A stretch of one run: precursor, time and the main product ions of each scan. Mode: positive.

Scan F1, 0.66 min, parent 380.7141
253.0758 ... 6 / 252.0729 ... 100 / 234.0625 ... 14 / 206.0676 ... 9 / 201.0881 ... 2 / 192.0518 ... 14 / 188.0567 ... 13 / 173.0918 ... 4 / 162.0772 ... 21 / 155.0815 ... 2 / 148.0629 ... 2 / 147.1130 ... 3 / 145.0967 ... 4 / 136.0623 ... 11 / 130.0869 ... 2 / 129.1015 ... 2 / 129.0647 ... 2 / 120.0809 ... 2

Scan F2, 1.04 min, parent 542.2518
433.2393 ... 5 / 373.1361 ... 8 / 362.2046 ... 4 / 345.1780 ... 10 / 344.1919 ... 5 / 302.0990 ... 12 / 301.1509 ... 6 / 251.1026 ... 19 / 235.1450 ... 5 / 234.1447 ... 9 / 224.1106 ... 15 / 223.1077 ... 100 / 178.0866 ... 11 / 173.0553 ... 8 / 160.0752 ... 4 / 136.0751 ... 36 / 129.1018 ... 6 / 102.0544 ... 5

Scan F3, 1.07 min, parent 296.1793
245.1677 ... 2 / 244.1653 ... 12 / 226.1550 ... 2 / 147.1123 ... 11 / 147.0432 ... 2 / 141.1022 ... 2 / 137.0748 ... 4 / 136.0633 ... 100 / 130.0856 ... 9 / 129.1016 ... 5 / 120.0812 ... 5 / 119.0483 ... 12 / 118.0650 ... 2 / 107.0486 ... 1 / 91.0543 ... 12 / 86.0962 ... 5 / 84.0807 ... 4 / 70.0651 ... 5

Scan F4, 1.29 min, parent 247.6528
176.1070 ... 2 / 173.1287 ... 14 / 147.1120 ... 9 / 130.0858 ... 15 / 129.1025 ... 6 / 128.1066 ... 8 / 121.0843 ... 8 / 120.0806 ... 100 / 119.0717 ... 2 / 110.0958 ... 3 / 110.0706 ... 4 / 104.0570 ... 2 / 103.0542 ... 26 / 101.0706 ... 2 / 93.0698 ... 3 / 91.0536 ... 2 / 84.0806 ... 11 / 72.0807 ... 3

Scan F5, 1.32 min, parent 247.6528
173.1271 ... 14 / 156.0771 ... 2 / 155.1163 ... 3 / 147.1123 ... 5 / 130.0863 ... 16 / 129.1021 ... 8 / 128.1063 ... 9 / 121.0838 ... 10 / 120.0803 ... 100 / 110.0970 ... 3 / 110.0710 ... 10 / 104.0572 ... 3 / 103.0542 ... 30 / 93.0694 ... 5 / 91.0536 ... 3 / 84.0806 ... 14 / 74.0603 ... 4 / 72.0803 ... 4

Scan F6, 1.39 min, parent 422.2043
343.2090 ... 12 / 288.0814 ... 7 / 272.1731 ... 4 / 255.1452 ... 17 / 191.1175 ... 8 / 187.1446 ... 7 / 177.1020 ... 4 / 175.1179 ... 8 / 173.0548 ... 5 / 158.0918 ... 5 / 136.0751 ... 7 / 130.0863 ... 4 / 129.1013 ... 5 / 129.0664 ... 5 / 121.0839 ... 8 / 120.0807 ... 100 / 103.0544 ... 4 / 86.0969 ... 4

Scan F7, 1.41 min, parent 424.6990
343.2094 ... 16 / 326.1804 ... 3 / 288.0824 ... 8 / 272.1705 ... 6 / 256.1472 ... 5 / 255.1451 ... 24 / 244.0929 ... 4 / 231.0606 ... 3 / 191.1178 ... 12 / 175.1187 ... 11 / 173.0560 ... 7 / 158.0930 ... 6 / 140.0813 ... 4 / 136.0759 ... 9 / 129.0661 ... 3 / 121.0845 ... 9 / 120.0807 ... 100 / 103.0538 ... 3

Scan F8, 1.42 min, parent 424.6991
359.1218 ... 3 / 343.2098 ... 13 / 288.0825 ... 8 / 272.1727 ... 6 / 256.1473 ... 3 / 255.1454 ... 21 / 231.0605 ... 3 / 191.1179 ... 8 / 175.1189 ... 10 / 173.0556 ... 6 / 158.0929 ... 5 / 140.0820 ... 4 / 136.0752 ... 12 / 129.0656 ... 3 / 121.0838 ... 10 / 120.0808 ... 100 / 103.0543 ... 5 / 70.0652 ... 3

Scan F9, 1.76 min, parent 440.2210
360.1991 ... 5 / 229.1200 ... 6 / 212.1017 ... 6 / 208.1150 ... 5 / 207.1125 ... 15 / 201.1231 ... 9 / 175.1180 ... 10 / 173.1271 ... 6 / 162.0938 ... 6 / 158.0920 ... 8 / 155.0811 ... 6 / 137.0787 ... 7 / 136.0754 ... 100 / 129.1039 ... 5 / 120.0808 ... 35 / 119.0501 ... 6 / 110.0718 ... 6 / 86.0966 ... 7

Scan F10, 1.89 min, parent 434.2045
289.1180 ... 14 / 230.1227 ... 3 / 229.1181 ... 7 / 187.1434 ... 7 / 187.1077 ... 4 / 187.0852 ... 6 / 183.1118 ... 8 / 171.0750 ... 3 / 170.0605 ... 4 / 160.0947 ... 13 / 159.0915 ... 100 / 144.0804 ... 3 / 132.0802 ... 11 / 130.0648 ... 10 / 129.0646 ... 3 / 110.0709 ... 3 / 101.0706 ... 3 / 86.0963 ... 4

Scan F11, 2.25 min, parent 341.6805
324.1309 ... 16 / 306.1201 ... 16 / 288.1093 ... 5 / 267.1092 ... 7 / 261.0989 ... 4 / 253.0944 ... 8 / 252.1100 ... 8 / 249.0983 ... 8 / 235.0829 ... 4 / 221.1035 ... 10 / 207.0886 ... 7 / 159.0771 ... 4 / 141.0668 ... 4 / 122.0718 ... 3 / 111.0739 ... 7 / 110.0712 ... 100 / 102.0546 ... 4 / 86.0964 ... 27

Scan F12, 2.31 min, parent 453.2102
359.1206 ... 6 / 344.2121 ... 5 / 343.2096 ... 25 / 326.1833 ... 4 / 288.0832 ... 11 / 272.1725 ... 11 / 256.1484 ... 5 / 255.1457 ... 36 / 244.0928 ... 5 / 205.0971 ... 15 / 178.1058 ... 8 / 177.1025 ... 70 / 175.1191 ... 14 / 173.0557 ... 6 / 158.0927 ... 6 / 140.0815 ... 5 / 121.0839 ... 10 / 120.0807 ... 100

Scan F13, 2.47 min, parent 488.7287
458.2366 ... 15 / 359.1204 ... 5 / 344.2125 ... 5 / 343.2097 ... 26 / 288.0833 ... 9 / 276.1350 ... 8 / 272.1719 ... 10 / 256.1478 ... 5 / 255.1456 ... 31 / 205.0975 ... 5 / 191.1183 ... 5 / 177.1024 ... 14 / 175.1192 ... 11 / 173.0560 ... 5 / 158.0923 ... 4 / 129.0657 ... 5 / 121.0839 ... 10 / 120.0807 ... 100

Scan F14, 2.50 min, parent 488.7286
458.2367 ... 11 / 359.1204 ... 5 / 344.2121 ... 4 / 343.2096 ... 23 / 288.0828 ... 8 / 276.1347 ... 6 / 272.1716 ... 9 / 256.1483 ... 5 / 255.1453 ... 29 / 205.0968 ... 5 / 191.1187 ... 5 / 177.1024 ... 12 / 175.1191 ... 11 / 173.0559 ... 4 / 140.0819 ... 4 / 129.0655 ... 5 / 121.0835 ... 10 / 120.0806 ... 100

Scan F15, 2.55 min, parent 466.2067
363.1884 ... 10 / 277.1186 ... 9 / 276.1554 ... 5 / 265.1184 ... 11 / 258.1452 ... 8 / 249.1236 ... 16 / 231.1128 ... 6 / 189.0875 ... 6 / 147.1131 ... 9 / 147.0440 ... 4 / 137.0785 ... 9 / 136.0755 ... 100 / 130.0859 ... 7 / 129.1019 ... 9 / 120.0805 ... 21 / 119.0488 ... 8 / 102.0550 ... 8 / 91.0543 ... 6

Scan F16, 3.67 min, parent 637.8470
227.1033 ... 27 / 217.1364 ... 37 / 217.0821 ... 82 / 215.1395 ... 50 / 213.1606 ... 35 / 201.1226 ... 35 / 199.1812 ... 40 / 189.0877 ... 48 / 187.1097 ... 27 / 185.1649 ... 47 / 173.1297 ... 31 / 159.0929 ... 28 / 147.1133 ... 27 / 136.0755 ... 100 / 129.1019 ... 71 / 120.0804 ... 52 / 110.0714 ... 41 / 86.0967 ... 61

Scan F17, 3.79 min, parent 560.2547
445.2798 ... 23 / 275.1718 ... 20 / 258.1425 ... 23 / 244.1077 ... 19 / 243.1350 ... 25 / 227.1758 ... 24 / 215.1395 ... 41 / 199.1804 ... 39 / 187.1455 ... 16 / 159.0893 ... 52 / 147.1122 ... 20 / 143.1183 ... 18 / 136.0759 ... 19 / 131.0815 ... 68 / 129.1023 ... 37 / 126.0220 ... 18 / 120.0802 ... 100 / 86.0961 ... 44

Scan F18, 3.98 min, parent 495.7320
480.2786 ... 9 / 462.2673 ... 7 / 436.2183 ... 9 / 355.2618 ... 11 / 337.2512 ... 12 / 319.2415 ... 5 / 273.1555 ... 6 / 265.1192 ... 5 / 186.1236 ... 15 / 166.0854 ... 9 / 159.1156 ... 6 / 136.0749 ... 17 / 129.1018 ... 47 / 126.0216 ... 33 / 121.0836 ... 12 / 120.0801 ... 100 / 110.0707 ... 9 / 84.0809 ... 8

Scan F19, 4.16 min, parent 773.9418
516.2972 ... 3 / 499.2906 ... 4 / 498.2873 ... 13 / 482.2772 ... 3 / 481.2800 ... 9 / 480.2765 ... 27 / 465.2703 ... 2 / 464.2675 ... 8 / 463.2694 ... 31 / 462.2663 ... 100 / 352.1572 ... 1 / 338.2551 ... 6 / 337.2520 ... 22 / 319.2415 ... 5 / 227.1431 ... 3 / 213.1627 ... 1 / 208.0632 ... 2 / 126.0210 ... 3

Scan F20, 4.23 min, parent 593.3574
460.2769 ... 33 / 413.2388 ... 31 / 399.2237 ... 30 / 389.2389 ... 33 / 342.2009 ... 41 / 300.1555 ... 36 / 276.1549 ... 32 / 272.1593 ... 40 / 258.1453 ... 32 / 254.1501 ... 68 / 229.1183 ... 48 / 215.1393 ... 46 / 197.1277 ... 39 / 187.1435 ... 100 / 147.1128 ... 29 / 143.1184 ... 36 / 142.1217 ... 30 / 86.0965 ... 87

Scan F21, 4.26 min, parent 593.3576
591.3156 ... 15 / 572.2576 ... 1 / 470.2581 ... 1 / 469.2532 ... 4 / 468.2479 ... 5 / 467.2386 ... 7 / 466.2316 ... 8 / 462.2692 ... 1 / 346.1747 ... 2 / 345.1722 ... 5 / 344.1696 ... 30 / 343.1646 ... 100 / 254.1491 ... 1 / 233.1644 ... 1 / 199.1082 ... 1 / 187.1426 ... 1 / 120.0794 ... 3 / 86.0957 ... 2

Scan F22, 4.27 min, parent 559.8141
531.2535 ... 25 / 344.1282 ... 23 / 326.2425 ... 51 / 284.1398 ... 37 / 256.1430 ... 34 / 248.1241 ... 48 / 227.1746 ... 100 / 213.1600 ... 27 / 213.0882 ... 38 / 201.1220 ... 25 / 199.1796 ... 67 / 187.1431 ... 21 / 185.1647 ... 32 / 159.0905 ... 35 / 147.0753 ... 63 / 136.0760 ... 29 / 130.0494 ... 42 / 86.0959 ... 39

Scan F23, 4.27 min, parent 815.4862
815.4834 ... 24 / 726.4383 ... 9 / 613.3525 ... 16 / 595.3422 ... 9 / 593.3309 ... 21 / 531.2559 ... 13 / 500.2705 ... 10 / 480.2759 ... 20 / 464.2677 ... 11 / 463.2699 ... 30 / 462.2662 ... 100 / 385.2453 ... 19 / 357.2477 ... 18 / 343.1677 ... 10 / 342.2020 ... 9 / 337.2516 ... 29 / 272.1603 ... 23 / 254.1492 ... 14

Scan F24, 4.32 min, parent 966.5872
966.5867 ... 55 / 839.4959 ... 20 / 797.7480 ... 29 / 797.4166 ... 33 / 797.0826 ... 30 / 726.4141 ... 23 / 562.2870 ... 29 / 513.2997 ... 24 / 498.2885 ... 19 / 480.2758 ... 36 / 463.2697 ... 30 / 462.2667 ... 100 / 385.2440 ... 33 / 357.2487 ... 29 / 314.2054 ... 21 / 296.1961 ... 49 / 244.1642 ... 43 / 201.1228 ... 30

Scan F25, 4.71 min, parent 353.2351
351.1760 ... 100 / 299.2055 ... 8 / 259.1290 ... 7 / 253.1933 ... 6 / 252.1918 ... 7 / 240.0519 ... 11 / 179.0668 ... 9 / 159.1195 ... 17 / 157.1003 ... 9 / 149.0961 ... 9 / 147.1162 ... 6 / 143.0850 ... 8 / 133.1019 ... 9 / 133.0634 ... 7 / 131.0859 ... 8 / 107.0845 ... 6 / 105.0698 ... 12 / 100.0206 ... 14

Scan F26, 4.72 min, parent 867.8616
867.8618 ... 13 / 828.3468 ... 5 / 827.3404 ... 13 / 768.3057 ... 7 / 767.8024 ... 8 / 681.2809 ... 5 / 680.2728 ... 11 / 567.1898 ... 14 / 562.2172 ... 6 / 452.1636 ... 8 / 362.1021 ... 21 / 351.1157 ... 7 / 247.0748 ... 6 / 202.1270 ... 6 / 201.1233 ... 53 / 174.1318 ... 9 / 173.1282 ... 100 / 104.0521 ... 7

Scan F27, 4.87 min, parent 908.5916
502.3042 ... 1 / 501.3072 ... 5 / 500.3036 ... 16 / 484.2959 ... 1 / 483.2965 ... 6 / 482.2935 ... 19 / 467.2835 ... 1 / 466.2843 ... 7 / 465.2863 ... 29 / 464.2827 ... 100 / 339.2682 ... 3

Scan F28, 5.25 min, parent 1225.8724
819.5897 ... 4 / 818.5864 ... 14 / 817.5829 ... 27 / 801.5801 ... 1 / 800.5759 ... 4 / 799.5723 ... 8 / 782.5657 ... 1 / 781.5614 ... 3 / 392.2885 ... 2 / 391.2848 ... 8 / 375.2805 ... 3 / 374.2778 ... 25 / 373.2746 ... 100 / 357.2702 ... 2 / 356.2671 ... 14 / 355.2639 ... 56 / 337.2531 ... 1

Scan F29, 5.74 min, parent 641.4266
639.3328 ... 2 / 430.3343 ... 2 / 429.3389 ... 4 / 412.3666 ... 5 / 412.3318 ... 4 / 411.3625 ... 15 / 411.3291 ... 9 / 325.1342 ... 2 / 253.1945 ... 1 / 189.1282 ... 2 / 187.0744 ... 1 / 175.1114 ... 1 / 165.0913 ... 2 / 163.1118 ... 2 / 150.0991 ... 12 / 149.1316 ... 1 / 149.0960 ... 100

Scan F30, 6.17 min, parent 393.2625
393.2629 ... 100 / 391.2467 ... 12 / 165.0889 ... 5

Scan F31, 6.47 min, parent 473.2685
471.2825 ... 5 / 470.3210 ... 8 / 449.2001 ... 15 / 434.2418 ... 26 / 433.2339 ... 100 / 415.2263 ... 9 / 353.2683 ... 8 / 337.2766 ... 9 / 314.2774 ... 13 / 313.2768 ... 42 / 308.9448 ... 7 / 237.1475 ... 5 / 195.0020 ... 14 / 175.1506 ... 5 / 164.0120 ... 7 / 120.9679 ... 7

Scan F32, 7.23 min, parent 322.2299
307.1772 ... 4 / 304.1874 ... 15 / 303.1883 ... 100 / 286.1797 ... 8 / 285.1763 ... 47 / 268.1643 ... 4 / 267.1663 ... 16 / 223.0515 ... 19 / 211.2079 ... 4 / 192.1418 ... 4 / 167.0245 ... 15 / 149.0126 ... 49 / 131.0016 ... 58 / 112.9911 ... 8 / 112.0290 ... 13 / 109.1014 ... 5 / 95.0842 ... 6 / 81.0698 ... 7

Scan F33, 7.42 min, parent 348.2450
330.2059 ... 8 / 329.2027 ... 50 / 313.1983 ... 4 / 312.1945 ... 14 / 311.2599 ... 4 / 311.1918 ... 100 / 294.1853 ... 4 / 293.1818 ... 26 / 237.2238 ... 6 / 230.1375 ... 5 / 223.0516 ... 12 / 167.0236 ... 7 / 149.0129 ... 22 / 135.1176 ... 8 / 131.0021 ... 22 / 121.1028 ... 4 / 112.0280 ... 8 / 107.0853 ... 4

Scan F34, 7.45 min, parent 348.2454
330.2029 ... 9 / 329.2011 ... 38 / 313.1945 ... 4 / 312.1983 ... 21 / 311.1929 ... 100 / 294.1867 ... 4 / 293.1806 ... 25 / 237.2212 ... 7 / 230.1390 ... 5 / 223.0495 ... 16 / 167.0224 ... 5 / 149.0126 ... 22 / 137.1329 ... 4 / 131.0019 ... 27 / 121.1032 ... 6 / 112.0284 ... 14 / 109.1017 ... 4 / 95.0865 ... 7

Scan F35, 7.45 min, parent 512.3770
385.2293 ... 12 / 367.2178 ... 8 / 349.2492 ... 9 / 348.7489 ... 44 / 348.2447 ... 100 / 341.3079 ... 6 / 329.2019 ... 29 / 312.1953 ... 18 / 311.2570 ... 8 / 311.1924 ... 85 / 293.1812 ... 22 / 230.1371 ... 55 / 223.0479 ... 18 / 193.1198 ... 7 / 167.0232 ... 6 / 149.0148 ... 10 / 131.0031 ... 9 / 112.0278 ... 19

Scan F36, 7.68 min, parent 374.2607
355.2172 ... 11 / 338.2098 ... 19 / 337.2075 ... 100 / 320.2008 ... 8 / 319.1977 ... 33 / 263.2392 ... 9 / 197.1221 ... 5 / 167.0229 ... 12 / 161.1336 ... 5 / 149.0130 ... 26 / 137.1340 ... 4 / 133.1024 ... 5 / 131.0020 ... 29 / 119.0842 ... 4 / 109.1013 ... 9 / 95.0863 ... 9 / 93.0714 ... 4 / 81.0700 ... 10

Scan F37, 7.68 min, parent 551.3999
509.2819 ... 11 / 393.2343 ... 7 / 376.1786 ... 14 / 375.2645 ... 11 / 374.7628 ... 57 / 374.2596 ... 100 / 355.2188 ... 9 / 338.2094 ... 22 / 337.2740 ... 7 / 337.2085 ... 75 / 319.1960 ... 27 / 263.2371 ... 10 / 243.1460 ... 17 / 206.1259 ... 26 / 197.1210 ... 38 / 167.0239 ... 7 / 149.0132 ... 20 / 131.0017 ... 21

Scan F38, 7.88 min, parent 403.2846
403.2850 ... 100 / 401.2807 ... 2 / 363.2201 ... 2 / 346.2130 ... 2 / 345.2143 ... 3 / 329.2007 ... 2 / 311.1879 ... 2 / 298.2597 ... 2 / 293.1735 ... 2 / 240.2693 ... 1 / 210.1262 ... 2 / 167.0251 ... 1 / 166.0881 ... 6 / 149.0129 ... 3 / 133.1001 ... 1 / 131.0018 ... 2 / 120.0806 ... 14 / 107.0863 ... 2

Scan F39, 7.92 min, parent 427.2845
427.2842 ... 100 / 313.2687 ... 3 / 311.3003 ... 11 / 145.0513 ... 3 / 130.0509 ... 3 / 121.1027 ... 4 / 116.0705 ... 5

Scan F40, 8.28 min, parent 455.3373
455.3375 ... 100 / 341.3052 ... 6 / 169.0225 ... 4 / 166.0863 ... 6 / 120.0807 ... 18 / 112.9999 ... 4

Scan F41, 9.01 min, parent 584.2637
584.2625 ... 5 / 582.2491 ... 2 / 523.2368 ... 2 / 301.1505 ... 3 / 300.1438 ... 18 / 299.1402 ... 100 / 298.1273 ... 3 / 297.1241 ... 11 / 287.1355 ... 3 / 286.1324 ... 15 / 285.1246 ... 1 / 284.1169 ... 1 / 271.1439 ... 2 / 271.1086 ... 2 / 269.1060 ... 2 / 227.1192 ... 2

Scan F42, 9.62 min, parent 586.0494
586.0511 ... 10 / 559.0211 ... 3 / 558.0171 ... 32 / 475.9911 ... 8 / 455.9858 ... 3 / 393.9686 ... 3 / 300.1409 ... 16 / 299.1396 ... 100

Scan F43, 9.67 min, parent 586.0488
586.0488 ... 12 / 559.0168 ... 4 / 558.0172 ... 37 / 475.9927 ... 4 / 393.9718 ... 3 / 301.1504 ... 4 / 300.1417 ... 18 / 299.1404 ... 100 / 271.1435 ... 4

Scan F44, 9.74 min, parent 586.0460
586.0514 ... 18 / 559.0205 ... 12 / 558.0148 ... 42 / 475.9940 ... 7 / 455.9948 ... 3 / 393.9740 ... 4 / 301.1396 ... 4 / 300.1429 ... 34 / 299.1393 ... 100

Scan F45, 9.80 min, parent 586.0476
586.0499 ... 17 / 559.0201 ... 8 / 558.0184 ... 41 / 494.0096 ... 3 / 476.0003 ... 5 / 455.9751 ... 3 / 393.9727 ... 5 / 300.1421 ... 21 / 299.1407 ... 100

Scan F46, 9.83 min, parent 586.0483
586.0489 ... 14 / 558.0159 ... 40 / 475.9971 ... 7 / 301.1578 ... 4 / 300.1435 ... 12 / 299.1411 ... 100 / 169.9862 ... 4

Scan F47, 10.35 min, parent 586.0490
586.0464 ... 33 / 559.0165 ... 20 / 558.0182 ... 100 / 494.0007 ... 6 / 477.0044 ... 5 / 475.9968 ... 12 / 455.9917 ... 14 / 413.9796 ... 4 / 393.9697 ... 15 / 391.9848 ... 4 / 299.1417 ... 22 / 264.2677 ... 7

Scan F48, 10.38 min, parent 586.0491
586.0483 ... 34 / 559.0187 ... 18 / 558.0184 ... 100 / 496.0019 ... 4 / 475.9922 ... 17 / 455.9909 ... 13 / 413.9776 ... 4 / 393.9738 ... 5 / 299.1368 ... 13

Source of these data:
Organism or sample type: Mus musculus
Acquired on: impact
Study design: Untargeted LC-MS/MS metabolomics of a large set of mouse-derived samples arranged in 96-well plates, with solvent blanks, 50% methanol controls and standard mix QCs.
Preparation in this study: C18 reversed-phase UHPLC, Bruker Maxis Impact QTOF, positive polarity data-dependent MS/MS; 5 µL injection; samples in 96-well plates.
Method: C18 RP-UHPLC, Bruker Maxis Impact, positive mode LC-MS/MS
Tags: GNPS, Metabolomics, mus musculus
Repository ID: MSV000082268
